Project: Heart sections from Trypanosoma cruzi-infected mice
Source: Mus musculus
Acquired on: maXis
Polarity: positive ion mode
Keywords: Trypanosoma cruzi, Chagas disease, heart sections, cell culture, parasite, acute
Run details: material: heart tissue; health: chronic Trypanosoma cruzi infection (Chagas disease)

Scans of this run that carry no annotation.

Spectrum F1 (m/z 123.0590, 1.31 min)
123.0586|78 106.0391|11 105.0472|4 96.0491|29 80.0533|100
78.0385|5

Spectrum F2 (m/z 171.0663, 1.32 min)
165.0105|11 150.9353|10 143.9994|5 139.0112|13 126.9614|10
122.9904|18 122.9666|5 103.0101|11 102.9728|12 95.0521|9
88.9481|13 84.9628|100 82.0784|12

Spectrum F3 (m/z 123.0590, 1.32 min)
123.0592|100 106.0395|10 96.0486|21 80.0540|91 78.0391|8

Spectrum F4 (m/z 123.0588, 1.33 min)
123.0585|100 106.0339|10 105.0486|11 96.0489|24 84.9601|5
80.0541|69 78.0400|8

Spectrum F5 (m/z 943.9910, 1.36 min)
943.9914|100 922.0309|9 886.4117|6 764.8541|12 748.7540|13
652.5643|10 626.6088|10 590.8876|6 555.7276|15 550.7776|4
532.9689|7 519.4783|15 497.2788|7 414.4466|9 399.8746|7
191.0612|19 183.0613|12 133.9567|7

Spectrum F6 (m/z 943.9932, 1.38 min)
943.9975|100 941.5070|11 879.5786|13 868.4860|6 706.6617|7
704.2679|12 600.0105|14 571.7610|7 528.3575|10 479.3709|14
478.5682|10 431.3369|8 427.8851|8 403.0639|8 363.0524|9
292.9661|7

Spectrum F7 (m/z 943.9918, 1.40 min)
943.9924|100 793.7928|5 792.6232|7 730.5168|6 587.0016|7
542.8550|4 541.3546|6 532.5422|9 481.8866|11 469.9853|7
466.8373|7 388.9440|12

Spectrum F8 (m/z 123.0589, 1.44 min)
123.0590|100 107.0361|8 96.0462|18 81.0400|6 80.0526|54
78.0353|15

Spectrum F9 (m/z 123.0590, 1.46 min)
123.0583|100 97.0512|4 96.0500|29 80.0523|87 78.0390|5

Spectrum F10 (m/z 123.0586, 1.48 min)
123.0594|100 106.0306|12 96.0476|16 80.0523|74 78.0375|7

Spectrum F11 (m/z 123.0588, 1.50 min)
123.0586|100 96.0468|35 81.0536|4 80.0533|94 78.0389|13

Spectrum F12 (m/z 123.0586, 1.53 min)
123.0592|100 106.0337|6 96.0474|30 80.0539|62 80.0317|5

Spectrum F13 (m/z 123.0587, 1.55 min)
123.0589|100 121.0397|2 107.0834|6 96.0474|24 80.0540|56

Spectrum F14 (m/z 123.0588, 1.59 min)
123.0603|100 106.0555|9 97.0105|6 96.0465|10 95.0628|4
82.0528|7 80.0529|75 78.0401|12

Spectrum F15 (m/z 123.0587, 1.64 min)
123.0582|100 110.0099|4 106.0326|7 96.0500|16 81.0442|6
80.0530|89

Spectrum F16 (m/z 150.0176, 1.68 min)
133.1292|13 132.0081|13 125.9623|19 124.0565|9 122.0244|59
120.0847|11 120.0513|5 118.0388|12 117.0186|12 108.0898|27
107.0770|21 105.0043|20 102.9701|40 100.0289|11 99.0025|14
89.9402|14 84.9631|100 83.0126|19 82.0183|11 79.0560|19

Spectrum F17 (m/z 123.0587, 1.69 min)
123.0587|100 96.0486|75 80.0528|82 78.0360|11

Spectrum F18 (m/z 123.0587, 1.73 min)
123.0583|100 96.0484|37 80.0529|82 79.0442|7 78.0391|6

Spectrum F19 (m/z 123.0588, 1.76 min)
123.0582|100 96.0477|21 95.0558|9 80.0530|67 79.0467|5

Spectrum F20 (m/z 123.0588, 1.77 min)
123.0587|100 120.9940|4 106.1324|3 106.0292|6 96.0491|8
91.9635|5 80.0536|41 79.0454|7 78.0394|10

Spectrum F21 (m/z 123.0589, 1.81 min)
123.0582|100 106.0478|5 96.0466|20 80.0527|86 79.0567|2
78.0389|15

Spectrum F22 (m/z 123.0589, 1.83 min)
123.0590|100 106.0304|4 105.0306|4 96.0495|11 80.0544|60
78.0381|13

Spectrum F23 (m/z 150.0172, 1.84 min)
126.9299|7 123.0847|13 122.0224|5 116.0646|18 110.0855|13
107.0758|13 105.0398|12 103.9597|12 100.9924|11 99.0085|13
97.0099|9 90.9082|11 84.9637|100 80.9967|11

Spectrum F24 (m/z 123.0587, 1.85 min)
123.0585|100 96.0477|20 81.0577|9 80.0536|76 78.0366|8

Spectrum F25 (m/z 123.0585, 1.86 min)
123.0591|100 105.0508|10 96.0471|25 80.0533|82 78.0366|14

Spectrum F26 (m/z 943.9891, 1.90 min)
943.9854|100 821.4093|11 750.3692|9 733.7142|13 666.6835|5
664.8200|8 622.8461|15 618.9055|14 598.7942|13 589.1967|11
570.8856|11 563.9832|8 549.0649|15 522.7838|8 474.8432|18
444.8410|16 434.8219|7 430.7941|12 400.2474|5 150.9816|17
118.9783|15

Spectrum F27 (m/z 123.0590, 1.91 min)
123.0588|100 107.0685|5 106.0338|9 96.0466|14 80.0520|51
78.0367|3

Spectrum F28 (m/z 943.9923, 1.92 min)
943.9999|100 922.0841|6 895.9496|15 706.0879|7 655.3774|22
636.0931|14 619.7634|13 583.6483|7 530.6445|5 519.7035|7
517.9404|6 516.9260|7 516.4929|7 516.3234|10 516.1085|7
512.7324|8 496.8010|11 474.8607|7 454.8161|13 435.7864|5
215.0212|10 137.0578|14 83.0315|17

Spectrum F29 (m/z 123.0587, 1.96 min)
123.0581|95 105.0477|4 101.0036|7 99.0117|3 97.0528|7
96.0499|26 80.0530|100 78.0374|7

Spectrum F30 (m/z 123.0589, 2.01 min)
123.0584|100 106.0283|6 101.0009|6 96.0492|40 81.0553|5
80.0529|89 79.0441|5 78.0356|11

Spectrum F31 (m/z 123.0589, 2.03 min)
123.0585|100 106.0300|2 96.0476|13 80.0540|37

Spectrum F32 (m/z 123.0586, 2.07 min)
123.0590|100 96.0488|21 80.0537|86 79.0425|4 78.0364|10

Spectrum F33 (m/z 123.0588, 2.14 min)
123.0597|67 96.0464|17 83.0527|6 81.0574|13 80.0545|100
79.0566|5 78.0376|26

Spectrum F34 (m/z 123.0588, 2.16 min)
123.0590|100 106.0298|3 96.0503|22 82.0199|4 81.0537|3
80.0527|40 78.0350|7

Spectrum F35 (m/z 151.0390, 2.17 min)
147.0334|12 146.0303|30 135.0389|21 131.0542|14 128.9890|14
128.0252|12 124.9990|13 124.8503|7 123.0766|6 123.0185|47
122.0212|33 119.0469|5 118.0329|12 110.0112|28 108.0851|12
105.0079|100 101.8790|15 101.0213|6 100.0287|73 93.0246|14
86.9968|58 82.0186|37

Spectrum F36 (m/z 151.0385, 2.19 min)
132.0837|13 131.0213|15 129.0237|15 128.0272|58 123.0184|81
118.0392|100 110.0140|32 108.0838|55 107.0726|5 106.0082|13
105.0483|17 105.0069|79 101.1127|11 100.0321|36 96.9920|13
95.0915|12 88.9988|17 86.9965|39 85.0175|20 82.0187|43
79.0546|11

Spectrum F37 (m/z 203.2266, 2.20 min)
203.2259|30 179.1063|18 175.0477|5 174.9832|14 171.0210|15
166.9460|13 155.0644|23 153.0709|14 148.9832|13 146.0659|21
137.0986|15 132.0844|19 129.1431|26 125.9862|10 120.0364|18
119.9285|4 118.0675|12 118.0391|19 117.0635|28 115.0580|23
112.1154|77 104.1088|10 100.0238|11 91.0581|13 85.0876|8
85.0335|15 85.0143|7 84.0848|100

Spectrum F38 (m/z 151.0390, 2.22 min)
146.0346|8 136.0851|11 128.9862|12 124.0196|19 123.0151|28
121.0634|14 119.0381|17 118.0384|53 110.0154|10 108.0876|13
106.0045|13 105.0062|100 101.0278|11 99.0058|11 98.0152|14
92.0627|11 87.9991|9 86.9956|38 82.0171|8

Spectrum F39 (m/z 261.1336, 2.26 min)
261.1334|100 197.1025|8 183.0358|9 180.9908|9 179.0819|8
171.0139|9 163.0302|15 150.0952|8 150.0229|9 149.9851|8
149.0656|8 148.1043|9 139.0822|9 139.0297|15 138.9937|10
136.0927|10 135.1142|12 135.0523|8 123.0846|16 120.0833|8
119.0703|9 117.0612|10 112.0429|8 109.0736|8 103.0491|10
101.0278|10 98.0613|9 98.0286|10 95.0888|7 94.0684|9
93.9588|8 87.0492|23 84.0861|20 81.0465|8 79.0583|12
77.0437|11

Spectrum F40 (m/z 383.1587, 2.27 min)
375.1419|7 323.1624|8 252.1217|9 251.1160|29 233.1077|9
209.0938|7 184.0777|13 175.0340|6 168.1304|6 165.1013|7
157.0294|6 145.1044|9 138.0566|21 138.0334|10 137.0733|7
137.0485|100 129.1046|17 122.0667|6 120.0842|9 111.0856|6
110.0983|6 110.0758|8 110.0396|8 105.0727|9 103.0616|7
97.0672|14 96.0864|12 95.0240|6 91.0576|14 86.1006|25
85.0919|6 84.0856|23 84.0468|12 83.0537|6 82.0682|8
81.0725|7
